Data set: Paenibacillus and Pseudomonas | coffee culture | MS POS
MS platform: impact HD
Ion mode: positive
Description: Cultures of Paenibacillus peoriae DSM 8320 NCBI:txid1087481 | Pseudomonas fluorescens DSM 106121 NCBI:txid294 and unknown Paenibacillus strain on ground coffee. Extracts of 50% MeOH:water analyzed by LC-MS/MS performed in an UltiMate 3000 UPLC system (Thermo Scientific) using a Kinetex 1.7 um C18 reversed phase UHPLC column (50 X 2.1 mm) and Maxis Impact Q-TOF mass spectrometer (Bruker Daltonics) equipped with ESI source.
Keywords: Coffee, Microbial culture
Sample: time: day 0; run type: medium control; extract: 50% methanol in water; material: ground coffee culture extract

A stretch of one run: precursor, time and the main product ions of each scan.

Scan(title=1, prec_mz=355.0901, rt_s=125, mz_values=[98.9302,116.9442,116.9925,134.9590,135.0067,138.0285,144.9922,163.0064,164.0099,195.0603], intensity_values=[771,368,458,244,1705,286,1420,9999,1142,1888])

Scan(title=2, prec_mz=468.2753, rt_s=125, mz_values=[129.0634,130.0479,138.0294,147.0784,181.0672,195.0598,196.0630,209.0660,260.1770,468.2766], intensity_values=[981,1005,601,1553,3266,9999,945,2181,660,3305])

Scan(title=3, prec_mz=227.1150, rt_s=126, mz_values=[86.0121,114.0140,114.0498,134.0212,164.0742,170.0352,179.0896,180.0719,215.0698,227.1151], intensity_values=[5366,3508,4521,3015,6996,4438,5073,6367,5825,9999])

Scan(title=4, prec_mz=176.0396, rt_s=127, mz_values=[107.0302,108.0014,120.0411,132.0428,133.0141,134.0220,146.0242,148.0403,174.0613,176.0407], intensity_values=[1743,9999,8368,2739,3508,9833,1921,1992,1567,4365])

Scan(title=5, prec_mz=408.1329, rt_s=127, mz_values=[195.0596,196.0624,204.0365,217.0442,223.0421,232.0489,235.0570,241.0549,320.0926,406.1773], intensity_values=[9999,1006,645,2112,442,4494,478,6327,2629,527])

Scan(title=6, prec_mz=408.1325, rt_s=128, mz_values=[195.0598,196.0623,204.0352,217.0447,223.0431,232.0490,235.0565,241.0547,320.0920,406.1721], intensity_values=[9999,1218,736,2773,467,4970,808,7260,3281,580])

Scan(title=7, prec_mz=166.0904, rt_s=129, mz_values=[95.9989,120.0398,121.0370,122.0442,123.0267,123.0508,124.0362,148.0414,164.0725,166.0901], intensity_values=[9999,1184,1420,3352,845,989,1078,1299,1232,2297])

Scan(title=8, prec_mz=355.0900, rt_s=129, mz_values=[98.9308,116.9451,116.9926,134.9594,135.0064,138.0283,144.9930,163.0064,164.0101,195.0593], intensity_values=[1013,477,375,267,1667,525,1377,9999,938,2202])

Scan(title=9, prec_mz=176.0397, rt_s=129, mz_values=[107.0299,108.0016,120.0402,132.0428,133.0145,134.0224,147.0315,148.0403,174.0608,176.0399], intensity_values=[1575,4111,9999,2325,2397,9553,1858,1699,1713,3933])

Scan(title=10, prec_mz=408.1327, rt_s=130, mz_values=[138.0288,195.0593,196.0625,204.0348,217.0443,232.0486,235.0569,241.0548,320.0920,406.1766], intensity_values=[550,9999,1006,794,2766,5078,787,7665,3042,560])

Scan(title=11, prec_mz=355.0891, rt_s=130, mz_values=[98.9310,116.9453,116.9933,134.9595,135.0070,138.0293,144.9930,163.0063,164.0095,195.0591], intensity_values=[812,507,460,358,1391,363,1300,9999,978,1816])

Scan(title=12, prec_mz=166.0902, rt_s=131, mz_values=[94.0188,95.9995,121.0352,122.0194,122.0443,123.0520,148.0386,150.0568,164.0752,166.0909], intensity_values=[1263,9999,1712,1025,3008,1084,1205,1229,1242,3071])

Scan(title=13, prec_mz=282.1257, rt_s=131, mz_values=[152.0725,180.0714,195.0592,209.1018,211.0814,223.0833,237.0997,265.0974,266.1009,282.1244], intensity_values=[1380,4170,1933,2058,2898,3144,3440,9999,1570,2025])

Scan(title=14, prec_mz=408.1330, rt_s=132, mz_values=[195.0596,196.0629,204.0359,217.0439,223.0421,232.0487,235.0560,241.0547,320.0918,406.1770], intensity_values=[9999,912,560,1935,468,4365,506,7275,2998,701])

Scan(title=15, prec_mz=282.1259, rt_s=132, mz_values=[162.0589,163.0910,180.0713,195.0589,209.1020,211.0820,223.0828,237.1001,265.0984,282.1267], intensity_values=[1477,1686,4384,2187,2715,2676,3889,3928,9999,2396])

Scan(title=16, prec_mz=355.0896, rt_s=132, mz_values=[98.9304,116.9450,116.9931,135.0061,138.0288,144.9928,163.0063,163.0562,164.0098,195.0602], intensity_values=[1079,846,455,1218,461,1125,9999,360,897,1719])

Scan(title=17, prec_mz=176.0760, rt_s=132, mz_values=[107.0299,108.0016,120.0404,132.0426,133.0143,134.0222,147.0324,148.0399,174.0602,176.0762], intensity_values=[1629,3913,7680,2335,1393,8803,1932,1594,1543,9999])

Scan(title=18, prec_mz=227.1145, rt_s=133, mz_values=[136.0612,137.0698,148.0640,149.0721,161.0746,163.0904,165.0706,191.0892,215.0667,227.1143], intensity_values=[3596,7216,2595,9999,3803,8759,1877,5698,1540,2807])

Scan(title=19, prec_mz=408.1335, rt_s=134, mz_values=[138.0297,151.0530,195.0596,196.0621,216.0375,217.0447,232.0488,241.0546,320.0919,406.1769], intensity_values=[464,393,9999,1149,503,593,2766,4126,1765,828])

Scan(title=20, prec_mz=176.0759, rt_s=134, mz_values=[107.0295,108.0013,120.0403,132.0425,133.0141,134.0223,147.0321,148.0399,174.0603,176.0762], intensity_values=[2167,2705,9018,2573,2240,9896,1891,1937,1426,9999])

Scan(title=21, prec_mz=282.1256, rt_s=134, mz_values=[151.0517,180.0724,195.0596,211.0826,223.0823,235.1206,237.0990,265.0987,280.1364,282.1263], intensity_values=[3315,5034,6772,3960,3774,3205,5097,9999,4323,4057])

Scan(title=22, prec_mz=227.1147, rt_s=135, mz_values=[135.0536,136.0625,137.0704,148.0639,149.0725,161.0741,163.0905,179.0883,191.0892,227.1148], intensity_values=[1525,5434,9364,2578,9999,3484,7890,1546,6430,2968])

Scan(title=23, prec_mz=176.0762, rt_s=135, mz_values=[107.0302,108.0016,120.0406,132.0426,133.0139,134.0225,147.0326,148.0404,174.0602,176.0764], intensity_values=[1981,2481,8329,2313,1889,9174,1504,2558,1461,9999])

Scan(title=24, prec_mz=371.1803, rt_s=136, mz_values=[86.0485,129.0272,144.9931,147.0086,147.0418,177.0247,177.0714,195.0594,197.1010,208.0710], intensity_values=[1983,1889,2038,9999,2737,3637,1736,5512,4497,1625])

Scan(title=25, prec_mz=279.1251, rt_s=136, mz_values=[95.9997,98.9308,110.0174,121.0364,151.0519,162.0578,195.0597,235.1213,277.1056,277.1348], intensity_values=[1141,937,978,962,9999,1056,1836,1288,1117,1144])

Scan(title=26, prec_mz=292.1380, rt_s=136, mz_values=[80.9849,96.0355,98.0516,136.0387,216.0403,246.0908,290.0889,290.1220,290.1564,292.1376], intensity_values=[4589,4006,4448,4606,7089,3842,3742,8881,4721,9999])

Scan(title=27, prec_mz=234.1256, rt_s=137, mz_values=[122.0205,134.0233,160.0417,162.0586,176.0750,190.0575,217.0477,232.0735,232.1095,234.1265], intensity_values=[6606,4184,6074,4502,4004,4233,4052,7333,6816,9999])

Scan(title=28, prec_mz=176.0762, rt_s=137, mz_values=[107.0298,108.0016,120.0407,132.0427,133.0147,134.0224,147.0320,148.0403,174.0600,176.0763], intensity_values=[1529,1859,9110,2666,2441,8495,1427,2551,1534,9999])

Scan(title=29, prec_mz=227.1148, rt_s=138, mz_values=[120.0411,136.0633,137.0697,149.0716,161.0736,163.0904,191.0896,215.0326,215.0692,227.1160], intensity_values=[3305,3820,9940,9999,3935,5312,5205,4770,2903,3603])

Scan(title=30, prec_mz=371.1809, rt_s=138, mz_values=[86.0490,129.0271,138.0292,147.0086,147.0409,177.0242,177.0712,195.0593,197.1006,223.0830], intensity_values=[4797,3039,2453,9213,4001,3652,2859,9999,7094,2861])

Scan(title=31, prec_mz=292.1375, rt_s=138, mz_values=[95.9993,96.0361,98.0520,136.0388,218.0932,244.1101,246.0906,290.1228,290.1566,292.1366], intensity_values=[3484,2549,3125,2090,2013,2189,2666,9999,4792,9228])

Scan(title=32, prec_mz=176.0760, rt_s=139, mz_values=[107.0298,108.0016,120.0404,132.0420,133.0148,134.0222,147.0318,148.0407,174.0606,176.0767], intensity_values=[1699,2132,8930,2154,3022,9125,1103,2900,1117,9999])

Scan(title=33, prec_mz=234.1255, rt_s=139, mz_values=[122.0204,146.0255,148.0412,160.0425,161.0497,162.0577,190.0569,232.0723,232.1106,234.1266], intensity_values=[9400,7176,7550,9074,6992,6464,7745,9999,7894,9566])

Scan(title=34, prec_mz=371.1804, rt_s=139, mz_values=[83.9966,86.0485,138.0292,147.0091,147.0415,177.0236,177.0723,195.0599,197.1011,223.0834], intensity_values=[1182,2390,1384,9999,1744,1241,1672,7763,3899,2014])

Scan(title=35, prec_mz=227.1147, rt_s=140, mz_values=[120.0394,136.0615,137.0701,149.0721,161.0752,163.0908,191.0893,215.0308,215.0680,227.1166], intensity_values=[3750,6557,9999,9101,6181,6767,4814,9882,3847,5746])

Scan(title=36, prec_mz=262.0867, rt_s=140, mz_values=[98.9306,120.0411,136.0379,152.0373,162.0583,202.0599,216.0770,260.0719,260.1068,262.0883], intensity_values=[3401,7675,2780,3967,2937,3235,3740,3305,9999,4292])

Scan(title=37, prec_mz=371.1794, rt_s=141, mz_values=[83.9959,86.0489,138.0290,147.0090,177.0717,195.0597,196.0628,197.1008,208.0715,223.0833], intensity_values=[2004,2827,1703,8114,2027,9999,1406,3300,1600,2600])

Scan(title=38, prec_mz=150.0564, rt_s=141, mz_values=[91.0076,106.0218,107.0301,110.0164,120.0415,133.0143,134.0224,135.0293,148.0414,150.0567], intensity_values=[1371,1681,2546,1036,1094,1368,4785,2296,1749,9999])

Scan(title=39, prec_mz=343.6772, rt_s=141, mz_values=[86.0489,110.0289,166.0650,195.0593,221.0792,249.0758,307.1612,341.1412,342.1234,342.1573], intensity_values=[2475,4065,4506,9999,5829,2820,4079,3645,6728,4563])

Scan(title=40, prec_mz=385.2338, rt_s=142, mz_values=[70.0132,138.0287,183.1199,189.0945,194.0531,195.0599,196.0625,211.1184,286.1588,383.1533], intensity_values=[582,1391,1533,548,1084,9999,648,655,1185,576])

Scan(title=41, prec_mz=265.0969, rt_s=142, mz_values=[108.0012,120.0404,127.0483,135.0555,148.0404,160.0423,163.0066,207.0397,220.1089,263.1208], intensity_values=[2438,9999,3608,4047,3276,2605,7143,5610,2556,3506])

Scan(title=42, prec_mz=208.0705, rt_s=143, mz_values=[122.0201,134.0225,146.0250,147.0325,148.0392,151.0285,152.0364,160.0425,162.0587,208.0706], intensity_values=[9999,1595,1747,1755,1053,2287,1914,1351,3174,9125])

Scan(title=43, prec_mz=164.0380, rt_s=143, mz_values=[95.9994,120.0045,126.9879,133.0150,134.0221,136.0375,146.0247,149.0122,162.0221,164.0380], intensity_values=[3198,3408,3715,3047,3945,2373,4558,2583,3142,9999])

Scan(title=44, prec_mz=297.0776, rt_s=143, mz_values=[107.0299,120.0407,136.0382,146.0600,152.0353,154.0878,164.0419,164.0620,174.0603,195.0595], intensity_values=[7160,6586,8844,6097,6649,6976,7649,9999,6953,8137])

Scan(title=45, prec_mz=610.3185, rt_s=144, mz_values=[127.0476,155.0473,163.0061,195.0590,268.1106,286.1582,456.2388,553.2943,608.2361,610.3187], intensity_values=[6152,5707,2047,9999,2081,3872,2773,2223,2003,5165])

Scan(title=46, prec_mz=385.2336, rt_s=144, mz_values=[70.0131,110.0278,138.0296,183.1196,194.0527,195.0597,196.0639,286.1588,291.1156,383.1572], intensity_values=[484,636,1025,1376,2715,9999,510,624,529,778])

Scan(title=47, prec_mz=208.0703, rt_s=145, mz_values=[122.0200,123.0269,134.0230,146.0246,147.0326,151.0282,152.0359,160.0425,162.0583,208.0704], intensity_values=[9999,970,1575,1766,1882,2306,1903,1227,2424,8373])

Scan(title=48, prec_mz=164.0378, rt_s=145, mz_values=[95.9988,120.0039,126.9873,133.0142,134.0222,135.0546,136.0388,146.0247,162.0225,164.0387], intensity_values=[3567,3044,2430,2292,6865,2109,6874,5385,2433,9999])

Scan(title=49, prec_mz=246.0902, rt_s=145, mz_values=[108.0017,123.0051,136.0385,151.0405,186.0610,214.0608,229.0845,244.0751,244.1118,246.0910], intensity_values=[6391,5390,4028,3686,4982,7118,4492,7074,6948,9999])

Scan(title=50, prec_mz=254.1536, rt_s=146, mz_values=[96.0356,124.0722,135.0542,136.0395,137.0323,147.0553,152.0722,164.0384,252.1391,254.1537], intensity_values=[3798,3603,1850,2593,2593,2121,2612,2141,2639,9999])

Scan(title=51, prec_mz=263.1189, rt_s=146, mz_values=[120.0404,122.0207,134.0232,148.0410,150.0203,162.0588,188.0784,216.0748,261.1068,263.1216], intensity_values=[9999,1946,2247,3061,3271,2112,2929,2534,3073,2751])

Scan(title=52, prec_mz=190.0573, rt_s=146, mz_values=[107.0300,108.0016,133.0147,144.0453,146.0248,147.0325,148.0407,172.0437,188.0782,190.0579], intensity_values=[2800,2374,3542,7748,4726,3911,2424,1639,9999,4780])

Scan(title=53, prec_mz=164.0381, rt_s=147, mz_values=[108.0010,120.0037,121.0365,122.0200,122.0434,134.0225,136.0382,146.0244,149.0117,164.0385], intensity_values=[2481,3112,3410,2458,3452,8075,5912,6249,2357,9999])

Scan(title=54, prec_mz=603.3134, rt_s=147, mz_values=[136.0387,147.0412,169.1018,197.1008,233.1054,244.1071,245.1099,407.1841,504.2407,603.3131], intensity_values=[914,1578,1178,2109,606,9999,1229,959,677,2164])

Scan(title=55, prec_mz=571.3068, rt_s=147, mz_values=[127.0479,155.0473,195.0601,215.1142,230.0901,231.0937,243.1119,244.1068,568.2333,569.2205], intensity_values=[2549,3586,3073,5693,9999,2311,2993,3598,2688,2856])

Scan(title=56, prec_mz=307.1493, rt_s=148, mz_values=[70.0136,95.9993,114.0129,116.0291,148.0411,160.0427,176.0400,288.1042,305.1361,307.1500], intensity_values=[3271,5244,3496,4321,2981,5507,3852,2956,4157,9999])

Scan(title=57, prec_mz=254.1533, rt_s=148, mz_values=[96.0351,98.0515,124.0730,149.0719,151.0411,163.0067,178.0569,252.1003,252.1383,254.1536], intensity_values=[6727,5413,5761,5290,9229,5698,5806,5547,9104,9999])

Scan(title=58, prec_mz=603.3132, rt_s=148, mz_values=[136.0388,147.0412,169.1021,197.1004,233.1048,244.1075,245.1098,407.1850,601.2426,603.3126], intensity_values=[1155,1719,1352,1959,704,9999,1249,890,620,1974])

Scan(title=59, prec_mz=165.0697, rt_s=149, mz_values=[107.0171,108.0254,121.0360,122.0209,122.0440,132.0300,136.0390,146.0255,147.0562,165.0705], intensity_values=[1583,2085,9267,1050,9999,1350,959,865,969,1615])

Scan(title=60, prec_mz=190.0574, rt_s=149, mz_values=[107.0304,133.0141,144.0452,146.0253,147.0322,148.0398,162.0599,165.0229,188.0780,190.0580], intensity_values=[2272,1476,6894,2237,1555,1520,1538,2722,9999,3601])
